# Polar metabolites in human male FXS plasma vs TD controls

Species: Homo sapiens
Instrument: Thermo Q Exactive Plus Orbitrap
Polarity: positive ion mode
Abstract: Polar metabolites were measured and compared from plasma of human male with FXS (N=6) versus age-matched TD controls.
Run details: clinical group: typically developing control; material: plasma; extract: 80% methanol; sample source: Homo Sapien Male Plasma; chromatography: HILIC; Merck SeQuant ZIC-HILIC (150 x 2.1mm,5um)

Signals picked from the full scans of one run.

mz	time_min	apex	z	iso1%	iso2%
518.322	2.21	1.7e6	1	29	-
542.322	2.21	6.8e5	1	35	-
813.682	2.21	6.2e5	1	57	-
494.324	2.24	3.0e6	1	29	-
482.324	2.24	1.7e6	1	31	-
370.295	2.24	1.0e6	1	36	-
482.360	2.24	7.8e5	1	29	-
226.180	2.28	4.8e6	1	15	-
585.270	2.28	4.4e6	1	33	9
468.308	2.28	2.1e6	1	23	-
244.190	2.28	1.9e6	1	16	-
368.279	2.28	8.6e5	1	22	-
534.295	2.28	7.2e5	1	32	-
256.109	2.31	4.0e7	1	14	32
414.299	2.31	3.6e6	1	31	5
432.310	2.31	3.5e6	1	33	4
123.055	2.31	2.9e6	-	-	-
450.321	2.31	2.0e6	1	29	-
344.279	2.31	1.0e6	1	22	-
356.279	2.31	6.2e5	1	24	-
238.099	2.33	2.8e7	1	12	30
342.263	2.33	1.5e6	1	20	-
595.348	2.33	1.0e6	1	30	-
270.089	2.33	7.1e5	1	13	30
597.364	2.33	6.1e5	1	38	-
593.332	2.35	5.6e5	1	37	-
512.334	2.38	1.4e6	1	28	-
272.104	2.38	1.1e6	1	15	35
271.165	2.38	7.2e5	-	-	-
254.094	2.38	6.5e5	1	17	44
299.138	2.38	5.6e5	1	17	-
316.248	2.40	4.5e6	1	19	-
432.141	2.40	2.0e6	1	27	31
328.248	2.40	1.8e6	1	14	-
464.191	2.40	1.5e6	1	26	-
302.214	2.40	7.3e5	1	14	-
338.232	2.40	5.4e5	-	-	-
314.232	2.42	4.6e6	1	17	-
195.088	2.42	2.3e6	1	9	-
302.196	2.42	1.9e6	1	19	-
